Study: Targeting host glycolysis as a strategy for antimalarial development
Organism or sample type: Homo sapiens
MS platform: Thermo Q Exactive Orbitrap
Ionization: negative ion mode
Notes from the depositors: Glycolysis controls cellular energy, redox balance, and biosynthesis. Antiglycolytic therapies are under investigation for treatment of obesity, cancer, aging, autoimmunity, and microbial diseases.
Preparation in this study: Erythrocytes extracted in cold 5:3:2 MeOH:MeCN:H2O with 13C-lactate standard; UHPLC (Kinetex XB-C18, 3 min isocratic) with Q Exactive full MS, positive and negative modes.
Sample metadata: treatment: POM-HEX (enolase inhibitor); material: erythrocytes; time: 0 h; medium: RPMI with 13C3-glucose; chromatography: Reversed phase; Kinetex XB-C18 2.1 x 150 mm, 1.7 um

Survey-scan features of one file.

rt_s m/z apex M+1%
75 128.003 2.5e5 -
75 145.097 2.3e5 -
75 396.926 1.6e5 -
75 314.924 1.5e5 -
75 492.906 1.5e5 -
75 450.922 1.1e5 -
75 502.935 1.0e5 -
75 582.980 9.1e4 -
75 590.883 7.8e4 -
75 478.930 7.0e4 -
75 246.075 6.9e4 -
75 470.987 6.0e4 -
75 227.101 6.0e4 -
75 568.964 4.4e4 -
75 592.881 3.7e4 -
76 141.016 2.9e7 4
76 156.990 1.1e7 5
76 223.019 1.6e6 7
76 238.994 1.2e6 6
76 320.997 1.1e6 8
76 336.971 8.7e5 10
76 305.023 7.7e5 9
76 418.974 6.3e5 12
76 131.081 6.0e5 -
76 254.968 3.7e5 -
76 500.977 2.4e5 -
76 387.026 2.0e5 -
76 194.946 1.6e5 -
76 420.932 1.5e5 -
76 476.933 1.5e5 -
76 213.085 1.4e5 -
76 328.900 1.4e5 -
76 485.003 1.3e5 -
76 255.107 1.3e5 -
76 574.910 9.3e4 -
76 508.880 8.5e4 -
76 494.904 7.9e4 -
76 357.050 7.4e4 -
76 473.307 7.2e4 -
76 426.877 6.5e4 -
76 354.943 6.3e4 -
76 127.995 6.3e4 -
76 576.907 5.6e4 -
76 672.886 5.0e4 -
76 352.919 4.9e4 -
76 576.867 3.8e4 -
76 212.020 3.2e4 -
76 298.932 1.2e5 -
76 256.966 5.6e4 -
76 435.951 5.5e4 -
76 120.055 4.6e4 -
76 455.027 3.8e4 -
78 82.028 1.9e5 -
78 314.906 9.3e4 -
78 136.943 6.2e4 -
78 211.929 3.9e4 -
78 259.073 1.1e5 -
78 148.050 4.5e4 -
78 203.082 3.8e4 -
78 300.890 2.6e4 -
80 60.018 1.0e5 -
80 275.047 6.5e4 -
80 134.035 5.6e4 -
80 152.917 3.4e4 -
80 121.039 5.2e4 -
80 276.949 3.9e4 -
80 330.880 2.9e4 -
81 146.972 9.6e4 -
81 345.016 3.9e4 -
81 351.016 3.5e4 -
81 242.992 3.3e4 -
81 252.103 2.4e4 -
82 434.948 4.2e5 -
82 99.005 4.1e5 -
82 160.988 3.2e5 -
82 352.945 3.1e5 10
82 516.951 2.5e5 14
82 278.986 1.8e5 -
82 376.963 1.8e5 -
82 294.960 1.7e5 -
82 181.008 1.7e5 -
82 141.010 1.6e5 -
82 176.962 1.6e5 -
82 365.032 1.5e5 23
82 478.982 1.4e5 -
82 598.954 1.3e5 -
82 532.925 1.3e5 -
82 392.938 1.3e5 -
82 614.928 1.2e5 -
82 463.009 1.2e5 36
82 236.065 1.2e5 -
82 141.011 1.1e5 -
82 360.989 1.1e5 -
82 474.940 1.1e5 -
82 458.967 1.0e5 -
82 436.946 8.8e4 -
82 263.012 7.5e4 -
82 229.059 6.4e4 -
82 156.983 6.3e4 -
82 271.081 5.8e4 -
82 362.948 5.6e4 -
82 696.931 5.6e4 -
82 490.915 5.6e4 -
82 396.909 5.5e4 -
82 142.995 5.5e4 -
82 560.986 5.4e4 -
82 480.980 5.1e4 -
82 156.984 4.9e4 -
82 518.909 4.9e4 -
82 412.883 4.7e4 -
82 680.957 4.4e4 -
82 464.967 4.2e4 -
82 448.993 3.9e4 -
82 534.923 3.7e4 -
82 346.974 3.7e4 -
82 408.912 3.4e4 -
82 313.161 2.9e4 -
82 166.993 2.7e4 -
82 283.029 5.9e5 16
82 381.006 2.1e5 24
82 196.983 1.3e5 -
82 269.013 1.2e5 -
82 396.980 1.1e5 -
82 158.969 1.0e5 -
82 262.955 6.9e4 -
82 278.929 6.8e4 -
82 162.946 5.3e4 -
82 310.934 5.0e4 -
82 366.990 5.0e4 -
82 494.957 4.5e4 -
82 264.971 4.2e4 -
82 246.020 3.6e4 -
82 576.960 3.3e4 -
82 216.928 3.3e4 -
82 398.977 3.2e4 -
82 382.964 2.9e4 -
82 213.093 2.7e4 -
82 147.029 2.2e4 -
83 154.061 1.1e6 7
83 299.002 3.9e5 15
83 114.979 2.3e5 -
83 161.099 2.1e5 -
83 84.989 5.6e4 -
83 128.995 4.7e4 -
83 100.963 4.5e4 -
83 142.065 4.1e4 -
83 338.995 3.7e4 -
83 252.039 3.6e4 -
83 235.995 3.4e4 -
83 186.055 3.1e4 -
83 436.972 3.0e4 -
83 192.957 2.5e4 -
83 239.059 2.2e4 -
84 94.979 1.1e6 -
84 115.919 8.2e5 -
84 130.943 2.5e5 -
84 116.919 8.8e4 -
84 284.987 6.9e4 -
84 100.932 5.2e4 -
84 113.925 3.7e4 -
84 173.030 2.6e4 -
85 276.937 4.9e4 -
85 236.052 3.0e4 -
85 441.015 2.4e4 -
85 425.040 2.3e4 -
85 60.016 2.8e6 -
85 187.009 1.4e6 2
85 176.980 2.6e5 13
85 172.993 1.6e5 15
85 188.009 1.4e5 17
85 144.998 1.2e5 15
85 85.039 1.0e5 -
85 132.922 6.3e4 -
85 135.030 5.6e4 -
85 134.969 5.0e4 -
85 162.964 4.7e4 -
85 260.963 4.5e4 -
85 181.069 3.0e4 -
85 210.931 2.4e4 -
85 320.972 2.3e4 -
85 136.966 2.3e4 -
85 164.961 2.2e4 -
85 227.002 2.2e4 -
85 237.992 1.9e4 -
85 248.054 1.9e4 -
85 180.957 1.8e4 -
85 130.091 1.7e4 -
85 399.004 1.5e4 -
85 243.015 1.3e4 -
86 201.025 7.8e6 10
86 159.014 7.7e5 4
86 343.037 2.0e5 27
86 178.959 1.4e5 -
86 236.992 1.4e5 -
86 160.934 1.2e5 -
86 301.027 1.1e5 -
86 117.003 1.0e5 -
86 160.015 9.5e4 -
86 238.981 9.2e4 -
86 241.018 7.9e4 -
86 329.021 6.5e4 24
86 157.035 5.5e4 -
86 303.023 4.7e4 -
86 287.011 4.2e4 -
86 302.028 3.8e4 -
86 222.976 3.1e4 -
86 377.985 2.5e4 -
86 130.081 2.1e4 -
86 383.030 2.1e4 -
86 281.091 2.0e4 -
86 154.914 2.0e4 -
86 164.943 2.0e4 -
86 224.965 2.0e4 -
86 273.101 2.0e4 -
86 230.088 1.8e4 -
86 318.994 1.8e4 -
87 94.979 1.8e6 -
87 376.987 2.4e4 -
87 150.888 2.1e4 -
87 184.009 1.9e4 -
87 379.103 1.7e4 -
89 158.938 3.1e5 -
89 206.981 1.0e5 -
89 99.924 8.3e4 -
89 159.938 7.2e4 -
89 217.853 5.3e4 -
89 78.987 4.7e4 -
89 118.925 4.6e4 -
89 174.933 2.5e4 -
89 214.859 2.2e4 -
89 110.974 2.0e4 -
89 131.990 1.9e4 -
89 74.992 1.7e4 -
89 156.943 1.7e4 -
89 378.984 1.6e4 -
89 198.931 1.5e4 -
89 116.931 1.5e4 -
89 179.882 1.4e4 -
89 254.810 1.4e4 -
90 63.961 2.9e6 -
90 220.997 3.7e5 13
90 216.853 2.2e5 -
90 65.957 1.6e5 -
90 240.969 1.2e5 -
90 180.960 9.9e4 -
90 179.910 8.7e4 -
90 260.942 8.1e4 -
90 163.887 7.8e4 -
90 210.900 7.5e4 -
90 174.001 7.4e4 -
90 196.934 6.3e4 -
90 79.984 6.1e4 -
90 121.990 5.9e4 -
90 255.945 3.6e4 -
90 114.948 3.3e4 -
90 118.977 3.3e4 -
90 198.944 3.0e4 -
90 118.991 2.8e4 -
90 303.000 2.6e4 -
90 198.958 2.5e4 -
90 111.970 2.5e4 -
90 214.918 2.4e4 -
90 363.009 2.3e4 -
90 134.951 2.0e4 -
90 124.990 1.8e4 -
90 175.017 1.8e4 -
90 258.953 1.8e4 -
90 111.946 1.7e4 -
90 226.954 1.6e4 -
90 258.940 1.6e4 -
90 238.835 1.2e4 -
90 96.968 8.4e5 -
90 178.910 7.2e5 -
90 96.959 4.6e5 -
90 117.995 3.0e5 5
90 79.956 2.5e5 -
90 80.964 1.6e5 -
90 109.990 1.2e5 -
90 93.971 1.1e5 -
90 194.905 1.1e5 -
90 95.951 9.9e4 -
90 125.961 8.9e4 -
90 119.975 6.3e4 -
90 95.979 6.3e4 -
90 136.006 6.2e4 -
90 112.954 5.0e4 -
90 152.001 4.1e4 -
90 125.949 3.9e4 -
90 176.916 3.4e4 -
90 180.906 3.0e4 -
90 254.948 2.7e4 -
90 242.966 2.6e4 -
90 64.960 2.4e4 -
90 98.954 2.0e4 -
90 167.996 2.0e4 -
90 278.925 1.8e4 -
90 93.995 1.6e4 -
90 218.852 1.2e4 -
91 94.979 7.8e6 1
91 78.984 7.7e6 1
91 135.970 3.4e4 -
91 335.975 2.7e4 -
92 116.927 2.3e6 -
92 148.043 1.0e5 -
92 184.985 2.0e4 -
92 238.912 1.6e4 -
92 196.894 1.1e4 -
93 75.007 6.5e5 -
93 180.066 6.0e5 9
93 272.099 3.2e5 15
93 212.090 1.9e5 -
93 228.064 1.3e5 -
93 135.030 1.2e5 -
93 230.088 4.5e4 -
93 292.071 2.6e4 -
93 248.035 1.9e4 -
93 196.061 1.8e4 -
93 60.987 1.6e4 -
93 232.062 1.6e4 -
93 248.054 1.4e4 -
93 130.086 8.8e6 7
93 258.083 6.0e4 -
93 170.079 5.1e4 -
93 307.047 4.5e4 -
93 198.074 4.1e4 -
93 288.076 3.7e4 -
93 306.049 3.5e4 -
93 373.209 3.5e4 -
93 146.081 2.8e4 -
93 144.065 2.6e4 -
93 354.102 2.5e4 -
93 60.008 1.2e4 -
94 217.020 1.5e4 -
95 359.015 4.1e4 -
95 85.003 6.7e5 -
95 317.004 1.3e4 -
97 215.004 1.3e4 -
97 189.979 1.1e4 -
98 60.016 1.7e6 -
98 78.984 1.3e6 -
98 75.007 7.5e5 -
98 98.023 6.8e5 -
98 74.023 2.7e5 -
98 156.998 3.2e4 -
98 213.908 2.7e4 -
98 94.978 1.9e4 -
98 254.959 1.7e4 -
98 203.082 1.1e4 -
98 83.021 1.1e4 -
99 60.016 1.7e6 -
99 72.991 4.2e5 -
99 85.003 7.9e5 -
99 174.946 1.2e4 -
100 222.955 1.2e4 -
101 68.013 1.4e6 -
102 178.050 1.6e4 -
103 235.978 4.8e4 -
104 72.991 4.4e5 -
104 136.050 9.8e4 -
105 60.016 1.5e6 -
106 68.013 1.5e6 -
107 60.987 1.1e4 -
108 202.029 3.3e4 -
108 168.065 2.7e4 -
110 138.055 1.3e5 8
112 89.023 5.1e5 -
112 68.013 1.5e6 -
112 182.045 1.2e4 -
113 60.016 1.5e6 -
114 219.007 1.3e4 -
115 338.989 1.2e4 -
116 96.968 6.3e5 -
116 426.022 5.7e4 -
116 60.018 2.7e4 -
116 169.024 1.1e4 -
116 83.032 1.1e4 -
119 98.023 9.0e5 -
119 91.029 1.2e5 -
119 68.013 1.8e6 -
119 85.003 1.1e6 -
119 75.007 9.0e5 -
119 65.997 3.4e5 -
119 92.024 3.1e5 -
119 74.023 2.9e5 -
119 136.050 1.1e5 -
119 102.063 1.8e4 -
119 161.011 1.8e4 -
119 144.040 1.1e4 -
120 60.016 1.6e6 1
120 83.023 1.5e6 -
121 68.013 1.3e6 -
121 92.033 1.3e4 -
123 68.013 1.6e6 -
123 98.023 7.5e5 -
123 74.023 2.5e5 3
123 202.029 1.3e4 -
125 75.007 7.8e5 -
126 60.016 1.5e6 -
128 83.023 1.2e6 -
129 75.007 8.2e5 -
